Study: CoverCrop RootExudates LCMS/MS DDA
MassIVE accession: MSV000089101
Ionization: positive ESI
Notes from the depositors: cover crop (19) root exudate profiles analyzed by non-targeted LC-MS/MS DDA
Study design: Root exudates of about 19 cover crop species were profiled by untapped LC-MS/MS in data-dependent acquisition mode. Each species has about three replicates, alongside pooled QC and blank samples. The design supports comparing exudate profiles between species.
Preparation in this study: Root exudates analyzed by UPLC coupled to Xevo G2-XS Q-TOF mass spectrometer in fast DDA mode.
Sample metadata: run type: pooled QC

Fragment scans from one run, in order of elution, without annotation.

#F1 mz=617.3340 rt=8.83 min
ProductMz,intensity
617.336,1.00
144.082,0.46
105.075,0.41
131.098,0.21
147.083,0.16
177.119,0.15
222.142,0.14
189.094,0.14
309.180,0.12
269.154,0.11
427.214,0.10
166.086,0.10
471.372,0.10
149.101,0.10
453.074,0.10
245.047,0.10
357.186,0.09
600.329,0.09

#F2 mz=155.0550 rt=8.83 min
ProductMz,intensity
128.063,1.00
127.055,0.97
115.054,0.79
153.069,0.62
152.062,0.30
129.066,0.23
129.075,0.18
152.071,0.14
141.068,0.12
116.059,0.10
77.039,0.07
102.043,0.05
78.046,0.05
130.066,0.04

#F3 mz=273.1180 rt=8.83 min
ProductMz,intensity
195.117,1.00
180.094,0.29
169.103,0.27
213.131,0.25
165.072,0.14
143.083,0.11
185.137,0.10
196.124,0.10
143.090,0.09
171.078,0.09
155.087,0.08
171.085,0.07
141.070,0.05
185.126,0.05
223.121,0.04
171.117,0.04

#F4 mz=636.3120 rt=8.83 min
ProductMz,intensity
614.809,1.00
121.070,0.87
485.129,0.64
503.251,0.63
195.134,0.61
131.092,0.57
505.246,0.56
592.306,0.56
207.066,0.53
343.125,0.50
147.122,0.47
89.061,0.46
151.112,0.46
589.293,0.46
366.239,0.43
529.389,0.43
562.152,0.43
602.987,0.43

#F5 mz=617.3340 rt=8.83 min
ProductMz,intensity
105.067,1.00
269.166,0.88
133.097,0.68
617.331,0.63
89.068,0.61
121.061,0.53
133.085,0.53
105.081,0.43
144.079,0.43
570.313,0.42
573.277,0.42
546.336,0.36
364.240,0.35
598.033,0.35
123.947,0.35
131.092,0.35
147.088,0.35
208.117,0.35

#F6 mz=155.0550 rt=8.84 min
ProductMz,intensity
128.063,1.00
153.069,0.64
115.055,0.50
127.057,0.42
129.075,0.17
152.062,0.17
129.068,0.13
127.050,0.13
77.039,0.08
116.059,0.06
114.050,0.06
152.072,0.05

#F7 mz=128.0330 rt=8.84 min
ProductMz,intensity
102.047,1.00
78.047,0.12
77.042,0.11
126.044,0.07
126.053,0.06

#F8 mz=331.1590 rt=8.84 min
ProductMz,intensity
119.086,1.00
212.235,0.09
291.171,0.07
91.056,0.06
117.076,0.04
169.109,0.04

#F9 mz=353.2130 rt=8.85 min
ProductMz,intensity
170.117,1.00
109.101,0.87
226.145,0.70
244.154,0.53
282.277,0.51
152.108,0.39
153.092,0.34
188.124,0.30
270.203,0.23
109.107,0.21
153.097,0.20
282.288,0.19
283.297,0.15
153.112,0.14
67.056,0.14
208.137,0.13
326.233,0.12
83.085,0.12

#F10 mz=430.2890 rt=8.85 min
ProductMz,intensity
158.083,1.00
140.071,0.66
412.307,0.20
394.293,0.11
389.132,0.11
97.065,0.11
413.310,0.10
141.072,0.10
176.100,0.09
141.056,0.07
82.071,0.07
128.067,0.06
314.262,0.06
112.077,0.06
395.321,0.06
176.090,0.06
413.319,0.05
413.235,0.05

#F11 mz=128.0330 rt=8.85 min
ProductMz,intensity
102.048,1.00
78.047,0.15
126.052,0.12
78.052,0.07
126.044,0.05

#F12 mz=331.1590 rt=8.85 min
ProductMz,intensity
119.086,1.00
291.175,0.13
212.240,0.09
109.108,0.06
127.094,0.06
115.052,0.05
209.138,0.05
91.052,0.05
314.283,0.04

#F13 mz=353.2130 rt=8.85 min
ProductMz,intensity
109.103,1.00
170.118,0.89
282.281,0.59
226.144,0.59
153.095,0.43
244.157,0.39
152.107,0.35
270.210,0.20
254.867,0.15
188.126,0.14
282.294,0.12
245.168,0.12
227.147,0.12
262.190,0.12
83.088,0.10
107.087,0.10
209.135,0.10
67.057,0.09

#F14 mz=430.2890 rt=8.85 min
ProductMz,intensity
158.082,1.00
140.074,0.97
412.298,0.24
176.092,0.19
164.086,0.14
201.131,0.11
413.323,0.10
128.079,0.10
167.114,0.09
389.139,0.08
123.041,0.08
169.098,0.08
353.196,0.08
412.315,0.08
389.127,0.08
112.080,0.08
179.076,0.07
141.063,0.07

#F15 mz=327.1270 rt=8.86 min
ProductMz,intensity
226.097,1.00
227.105,0.45
100.077,0.13

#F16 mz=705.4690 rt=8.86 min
ProductMz,intensity
662.440,1.00
564.466,0.87
663.446,0.46
582.478,0.22
565.481,0.11
672.364,0.09
565.454,0.07
454.907,0.05
646.383,0.04
687.488,0.04
226.141,0.04

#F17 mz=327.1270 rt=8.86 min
ProductMz,intensity
226.096,1.00
227.109,0.24
227.096,0.07
100.074,0.05

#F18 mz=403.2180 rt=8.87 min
ProductMz,intensity
385.238,1.00
386.256,0.17
386.239,0.14
123.114,0.05
321.251,0.05
386.203,0.05
218.088,0.05
344.221,0.04
205.094,0.04
93.071,0.04
141.098,0.04

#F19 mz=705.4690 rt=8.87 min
ProductMz,intensity
662.450,1.00
564.473,0.63
564.454,0.57
582.475,0.51
662.428,0.36
663.447,0.28
687.409,0.28
672.374,0.24
453.136,0.23
565.470,0.19
664.351,0.16
235.175,0.16
171.130,0.14
348.234,0.14
607.334,0.14
231.208,0.13
670.381,0.13
252.196,0.12

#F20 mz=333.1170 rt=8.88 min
ProductMz,intensity
278.207,1.00
259.099,0.95
93.071,0.62
233.133,0.61
167.052,0.57
189.142,0.57
96.054,0.55
251.089,0.54
133.108,0.52
213.127,0.50
173.096,0.46
241.122,0.45
81.076,0.41
182.025,0.41
264.192,0.41
130.067,0.40
292.191,0.39
109.072,0.39

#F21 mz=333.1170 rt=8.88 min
ProductMz,intensity
211.133,1.00
246.123,0.92
273.148,0.82
177.139,0.77
218.073,0.69
70.063,0.68
315.214,0.68
184.119,0.56
205.108,0.55
275.124,0.51
153.072,0.49
133.001,0.41
293.226,0.41
204.910,0.37
206.122,0.37
233.129,0.37
240.267,0.37
292.169,0.37

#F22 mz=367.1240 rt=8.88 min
ProductMz,intensity
327.158,1.00
91.057,0.05

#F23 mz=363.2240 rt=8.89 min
ProductMz,intensity
261.185,1.00
262.187,0.12
149.060,0.07
345.247,0.07
241.089,0.06
148.127,0.05
303.148,0.04

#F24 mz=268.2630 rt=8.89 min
ProductMz,intensity
95.088,1.00
109.105,0.76
107.085,0.58
149.129,0.35
123.116,0.34
163.148,0.31
137.133,0.27
83.082,0.26
69.070,0.24
210.123,0.22
81.073,0.21
81.061,0.21
240.175,0.21
170.096,0.21
184.114,0.18
187.104,0.18
55.055,0.18
181.102,0.18

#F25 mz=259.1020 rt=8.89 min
ProductMz,intensity
155.086,1.00
199.112,0.77
181.101,0.48
143.086,0.39
157.101,0.35
129.069,0.27
171.117,0.23
200.113,0.18
157.070,0.16
166.078,0.11
157.061,0.10
142.080,0.08
128.063,0.07
129.076,0.07
156.086,0.06
162.110,0.06
178.122,0.05
131.090,0.05

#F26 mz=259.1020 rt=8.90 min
ProductMz,intensity
155.086,1.00
199.113,0.72
181.102,0.53
129.071,0.46
157.102,0.39
143.082,0.14
166.079,0.14
143.090,0.13
157.062,0.12
200.120,0.12
171.120,0.11
171.112,0.11
128.062,0.10
153.068,0.08
157.068,0.08
200.110,0.06
144.090,0.05
166.088,0.05

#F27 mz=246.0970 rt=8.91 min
ProductMz,intensity
231.106,1.00
231.096,0.23
124.087,0.15
244.126,0.11
232.111,0.10
230.102,0.08
95.084,0.08
205.109,0.08
244.107,0.07
97.107,0.06
107.057,0.06
163.063,0.06
135.112,0.05
218.107,0.05
118.072,0.04
119.056,0.04
159.119,0.04
204.093,0.04

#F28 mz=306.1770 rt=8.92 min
ProductMz,intensity
288.199,1.00
156.091,0.70
121.104,0.49
182.106,0.41
155.089,0.35
120.094,0.35
200.121,0.34
276.169,0.32
135.082,0.31
204.136,0.31
91.057,0.29
182.098,0.28
120.081,0.25
179.107,0.25
81.068,0.25
191.132,0.24
247.160,0.24
235.141,0.22

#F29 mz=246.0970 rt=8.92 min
ProductMz,intensity
231.104,1.00
124.089,0.26
230.091,0.12
244.104,0.10
124.099,0.08
216.141,0.07
105.074,0.06
106.071,0.06
246.099,0.05
118.037,0.05
215.088,0.05
107.061,0.04
228.097,0.04
83.061,0.04
159.016,0.04
231.144,0.04

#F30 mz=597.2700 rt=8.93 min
ProductMz,intensity
210.087,1.00
309.131,0.22
311.150,0.18
110.035,0.12
497.237,0.05

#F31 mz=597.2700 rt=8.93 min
ProductMz,intensity
210.087,1.00
309.129,0.22
311.146,0.21
110.034,0.08
211.093,0.07
497.236,0.05
310.136,0.04

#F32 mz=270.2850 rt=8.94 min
ProductMz,intensity
214.123,1.00
171.105,0.72
215.130,0.54
121.103,0.35
214.132,0.25
200.108,0.22
213.147,0.22
186.135,0.21
256.105,0.20
240.137,0.18
185.129,0.17
196.117,0.17
135.119,0.17
207.098,0.15
211.126,0.15
215.122,0.15
181.097,0.15
184.112,0.14

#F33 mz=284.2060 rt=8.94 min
ProductMz,intensity
199.134,1.00
198.128,0.69
266.189,0.27
198.137,0.24
184.113,0.22
199.148,0.22
185.117,0.18
227.168,0.17
284.207,0.14
267.189,0.13
200.153,0.12
243.134,0.10
254.196,0.10
266.181,0.09
268.129,0.08
185.135,0.07
227.068,0.07
226.072,0.06

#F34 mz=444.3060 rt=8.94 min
ProductMz,intensity
154.089,1.00
172.096,0.64
154.082,0.48
137.064,0.23
426.324,0.22
108.083,0.17
190.106,0.17
303.163,0.11
426.345,0.11
136.078,0.10
281.313,0.09
371.144,0.09
409.320,0.09
151.077,0.09
142.091,0.09
79.056,0.08
402.247,0.08
155.073,0.08

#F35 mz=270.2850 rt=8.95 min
ProductMz,intensity
214.129,1.00
171.104,0.95
214.120,0.90
227.129,0.67
71.084,0.61
107.089,0.54
186.097,0.53
109.102,0.47
185.123,0.46
200.112,0.46
200.103,0.45
213.149,0.43
170.108,0.42
133.103,0.41
77.039,0.38
215.126,0.32
93.070,0.30
167.092,0.30

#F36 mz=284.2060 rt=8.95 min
ProductMz,intensity
199.136,1.00
198.129,0.86
185.121,0.35
200.141,0.14
185.127,0.11
266.186,0.08
184.112,0.06
241.188,0.05
214.157,0.05
239.182,0.05

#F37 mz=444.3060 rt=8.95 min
ProductMz,intensity
426.328,1.00
172.096,0.67
154.085,0.62
154.092,0.46
136.075,0.42
142.087,0.40
137.065,0.35
137.057,0.27
112.071,0.19
155.086,0.19
159.055,0.19
280.068,0.17
190.110,0.16
189.027,0.14
172.110,0.13
263.994,0.12
190.098,0.11
347.231,0.11

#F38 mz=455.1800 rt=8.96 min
ProductMz,intensity
303.141,1.00
437.316,0.80
128.113,0.57
301.152,0.57
252.950,0.48
263.911,0.39
253.193,0.37
356.112,0.36
356.138,0.36
312.986,0.33
338.144,0.33
352.677,0.33
370.244,0.33
225.001,0.30
189.087,0.29
168.129,0.27
455.181,0.27
109.108,0.26

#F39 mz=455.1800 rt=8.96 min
ProductMz,intensity
357.147,1.00
203.168,0.66
129.070,0.49
397.193,0.49
329.219,0.38
331.196,0.38
325.135,0.35
332.263,0.34
235.134,0.33
305.226,0.33
411.224,0.33
217.083,0.30
395.338,0.30
199.141,0.30
153.016,0.29
149.127,0.27
173.136,0.27
241.166,0.26

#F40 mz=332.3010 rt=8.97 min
ProductMz,intensity
240.269,1.00
91.054,0.88
241.273,0.12
92.059,0.04

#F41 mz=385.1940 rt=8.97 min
ProductMz,intensity
233.154,1.00
205.160,0.90
234.159,0.15
265.180,0.14
215.145,0.11
187.151,0.09
206.161,0.09
177.165,0.06
293.176,0.05

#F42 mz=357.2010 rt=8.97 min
ProductMz,intensity
205.161,1.00
233.155,0.86
215.146,0.15
187.144,0.12
234.162,0.10
206.163,0.09
265.180,0.08
187.156,0.07
159.121,0.06
121.104,0.06
149.095,0.06
135.118,0.05
135.083,0.05
189.166,0.04
147.116,0.04

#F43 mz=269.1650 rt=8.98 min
ProductMz,intensity
200.110,1.00
214.125,0.88
228.136,0.39
240.144,0.31
171.105,0.27
95.084,0.24
199.139,0.19
240.075,0.16
149.138,0.15
198.129,0.15
225.167,0.14
95.090,0.13
109.101,0.13
207.039,0.13
241.079,0.13
113.032,0.13
121.035,0.12
241.095,0.12

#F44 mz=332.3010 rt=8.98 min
ProductMz,intensity
240.269,1.00
91.055,0.88
241.272,0.15

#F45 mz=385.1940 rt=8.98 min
ProductMz,intensity
233.155,1.00
205.159,0.69
265.180,0.11
187.148,0.10
234.161,0.08
215.143,0.08
133.102,0.04

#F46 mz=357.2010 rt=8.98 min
ProductMz,intensity
205.160,1.00
233.155,0.95
187.150,0.21
206.163,0.15
215.146,0.13
149.131,0.09
149.098,0.08
234.160,0.08
265.182,0.08
121.107,0.07
216.149,0.06
145.104,0.05
119.084,0.05
159.113,0.05
163.120,0.05

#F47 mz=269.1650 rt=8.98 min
ProductMz,intensity
200.108,1.00
214.125,0.78
228.136,0.45
240.075,0.23
199.139,0.22
109.104,0.15
240.139,0.15
214.139,0.14
171.038,0.14
69.070,0.13
252.183,0.11
171.103,0.10
253.088,0.10
123.121,0.10
148.062,0.10
152.071,0.10
95.084,0.09
227.171,0.09

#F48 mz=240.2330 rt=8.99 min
ProductMz,intensity
171.083,1.00
91.060,0.95
143.090,0.94
129.071,0.91
91.052,0.88
128.064,0.82
185.129,0.81
143.082,0.55
142.077,0.42
128.073,0.40
155.089,0.39
165.075,0.38
105.073,0.35
171.093,0.35
103.058,0.33
72.083,0.32
105.079,0.31
185.138,0.30

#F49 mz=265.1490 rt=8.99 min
ProductMz,intensity
187.152,1.00
236.142,0.75
107.089,0.73
222.123,0.73
149.094,0.71
205.160,0.60
149.142,0.36
105.071,0.33
135.086,0.33
135.120,0.30
235.133,0.26
149.029,0.26
247.144,0.25
145.106,0.25
82.006,0.23
250.156,0.22
121.108,0.21
83.086,0.21

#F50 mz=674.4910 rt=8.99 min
ProductMz,intensity
117.092,1.00
175.132,0.69
233.172,0.37
666.504,0.17
349.260,0.16
59.054,0.14
175.144,0.11
176.132,0.08
568.332,0.07
291.222,0.07
233.189,0.06
582.443,0.06
237.124,0.06
433.234,0.06
291.211,0.06
585.434,0.06
637.831,0.05
118.094,0.05

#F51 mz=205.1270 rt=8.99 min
ProductMz,intensity
164.072,1.00
105.071,0.60
190.120,0.45
135.082,0.42
149.094,0.31
164.055,0.30
119.081,0.28
79.054,0.27
121.099,0.26
107.086,0.25
157.105,0.24
161.097,0.21
189.108,0.19
93.070,0.19
105.076,0.19
143.088,0.18
121.067,0.17
161.135,0.17

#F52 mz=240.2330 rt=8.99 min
ProductMz,intensity
143.087,1.00
91.053,0.94
128.064,0.86
185.132,0.85
129.072,0.75
171.079,0.72
105.072,0.52
128.071,0.34
157.102,0.29
113.009,0.23
157.064,0.23
153.072,0.22
195.120,0.21
127.059,0.21
141.066,0.20
213.126,0.19
157.074,0.19
107.088,0.16

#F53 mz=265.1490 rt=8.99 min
ProductMz,intensity
187.151,1.00
250.158,0.56
236.142,0.55
205.160,0.51
121.103,0.50
77.046,0.42
221.137,0.42
107.089,0.41
219.180,0.36
205.170,0.34
173.124,0.30
159.115,0.28
222.125,0.27
121.093,0.25
95.097,0.25
235.132,0.23
177.161,0.22
93.070,0.21

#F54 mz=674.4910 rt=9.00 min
ProductMz,intensity
117.091,1.00
175.134,0.68
233.176,0.33
291.215,0.16
59.047,0.09
349.256,0.07
250.126,0.06
99.084,0.05
176.147,0.04
656.318,0.04
115.077,0.04
409.187,0.04
522.419,0.04

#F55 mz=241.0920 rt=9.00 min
ProductMz,intensity
143.088,1.00
91.055,0.92
128.063,0.63
171.083,0.60
129.071,0.52
185.133,0.35
105.070,0.34
157.102,0.19
115.055,0.14
172.083,0.14
167.085,0.13
165.070,0.12
213.129,0.10
171.118,0.10
165.081,0.10
141.069,0.09
172.091,0.09
153.073,0.09

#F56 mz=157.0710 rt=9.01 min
ProductMz,intensity
141.069,1.00
142.077,0.51
141.077,0.23
115.053,0.20
128.066,0.13
128.060,0.07
129.071,0.06
143.080,0.05

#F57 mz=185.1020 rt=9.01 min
ProductMz,intensity
141.072,1.00
142.079,0.94
128.062,0.58
91.053,0.43
156.095,0.29
129.076,0.28
129.067,0.24
157.101,0.23
141.064,0.22
115.054,0.21
143.083,0.19
128.068,0.17
91.059,0.16
155.081,0.16
155.090,0.14
127.054,0.13
77.038,0.09
116.060,0.08

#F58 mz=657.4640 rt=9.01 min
ProductMz,intensity
117.091,1.00
175.133,0.54
233.176,0.38
175.146,0.29
118.093,0.20
59.052,0.16
138.132,0.11
176.137,0.10
115.077,0.10
127.110,0.09
242.295,0.09
648.489,0.09
319.161,0.08
369.149,0.08
385.128,0.08
392.191,0.07
423.168,0.07
493.244,0.07

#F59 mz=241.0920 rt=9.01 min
ProductMz,intensity
91.054,1.00
143.086,0.98
128.061,0.53
171.081,0.51
129.070,0.44
185.135,0.42
105.070,0.32
172.088,0.20
128.067,0.17
157.065,0.15
157.103,0.15
213.126,0.14
165.069,0.13
141.069,0.10
142.079,0.09
105.079,0.08
127.054,0.08
171.114,0.08

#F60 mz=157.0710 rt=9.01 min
ProductMz,intensity
141.070,1.00
142.078,0.62
115.055,0.25
128.061,0.20
129.069,0.06
143.080,0.06

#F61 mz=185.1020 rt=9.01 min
ProductMz,intensity
142.077,1.00
141.071,0.76
128.064,0.57
156.096,0.45
155.087,0.35
91.055,0.31
142.084,0.26
115.054,0.22
143.080,0.20
129.064,0.14
157.097,0.11
91.061,0.11
129.074,0.09
127.052,0.07
91.048,0.06
105.070,0.06
115.063,0.04
157.108,0.04

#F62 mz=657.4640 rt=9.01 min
ProductMz,intensity
117.092,1.00
59.048,0.22
175.132,0.20
233.174,0.13
115.075,0.08
175.141,0.08
349.072,0.08
234.178,0.07
101.100,0.07
641.119,0.06
320.088,0.06
619.972,0.06
225.135,0.05
203.172,0.05
176.136,0.05
242.291,0.05
253.144,0.05
484.785,0.05

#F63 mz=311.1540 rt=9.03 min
ProductMz,intensity
94.058,1.00
107.071,0.99
191.144,0.70
283.158,0.70
220.074,0.61
233.155,0.59
135.078,0.46
279.161,0.43
211.125,0.43
270.187,0.40
82.079,0.38
215.147,0.38
147.118,0.38
195.112,0.37
211.135,0.35
219.136,0.31
267.218,0.30
212.139,0.29

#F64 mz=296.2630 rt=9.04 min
ProductMz,intensity
95.086,1.00
85.101,0.70
109.100,0.59
125.102,0.59
81.070,0.44
278.196,0.44
123.119,0.44
93.072,0.44
107.086,0.37
253.187,0.37
266.193,0.36
137.099,0.35
71.085,0.34
79.055,0.32
198.125,0.32
222.134,0.32
79.060,0.30
71.091,0.30

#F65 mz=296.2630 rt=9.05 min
ProductMz,intensity
95.087,1.00
109.100,0.58
123.121,0.54
95.082,0.47
254.189,0.45
156.079,0.44
67.058,0.44
224.148,0.39
85.101,0.38
97.101,0.35
198.128,0.33
223.152,0.33
81.067,0.28
191.145,0.27
212.143,0.26
165.073,0.25
239.160,0.24
141.100,0.24

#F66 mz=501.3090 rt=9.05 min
ProductMz,intensity
206.047,1.00
296.295,0.85
363.334,0.27
297.303,0.11
379.110,0.10
364.343,0.05

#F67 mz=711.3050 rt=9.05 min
ProductMz,intensity
367.153,1.00
368.155,0.09

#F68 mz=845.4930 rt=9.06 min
ProductMz,intensity
845.497,1.00
501.335,0.97
502.339,0.12
363.339,0.11
747.459,0.09
748.460,0.06
502.317,0.05
665.440,0.05
206.048,0.05
435.078,0.04
712.311,0.04

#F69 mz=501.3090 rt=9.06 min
ProductMz,intensity
206.047,1.00
296.295,0.84
363.336,0.30
297.301,0.16
379.104,0.10
379.121,0.08
207.051,0.05
364.340,0.05

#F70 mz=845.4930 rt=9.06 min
ProductMz,intensity
501.333,1.00
845.483,0.38
501.349,0.36
665.445,0.26
502.343,0.17
747.455,0.09
502.359,0.08
367.163,0.08
206.054,0.07
459.341,0.07
805.246,0.06
838.045,0.05
231.057,0.05
595.330,0.05
825.788,0.05
440.229,0.05
747.429,0.05
783.319,0.05

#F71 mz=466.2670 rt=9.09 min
ProductMz,intensity
325.272,1.00
326.280,0.20
325.290,0.13
222.134,0.06
294.277,0.05

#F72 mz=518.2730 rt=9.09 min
ProductMz,intensity
377.203,1.00
317.174,0.75
303.159,0.71
377.190,0.56
349.204,0.44
331.155,0.41
271.129,0.40
381.226,0.31
378.197,0.23
363.181,0.20
345.169,0.19
289.179,0.17
318.178,0.16
253.127,0.14
409.222,0.11
299.125,0.11
318.197,0.11
441.246,0.09

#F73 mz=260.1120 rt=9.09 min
ProductMz,intensity
245.120,1.00
230.092,0.24
136.934,0.23
158.108,0.22
244.106,0.13
145.098,0.12
131.094,0.10
147.105,0.10
93.071,0.09
185.124,0.09
201.167,0.09
131.087,0.09
258.125,0.08
246.121,0.08
230.102,0.08
167.077,0.07
91.058,0.07
130.072,0.07

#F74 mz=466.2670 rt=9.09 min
ProductMz,intensity
325.275,1.00
326.274,0.13
466.261,0.10
95.088,0.06
234.231,0.05
173.026,0.05
367.152,0.04
321.230,0.04
312.261,0.04
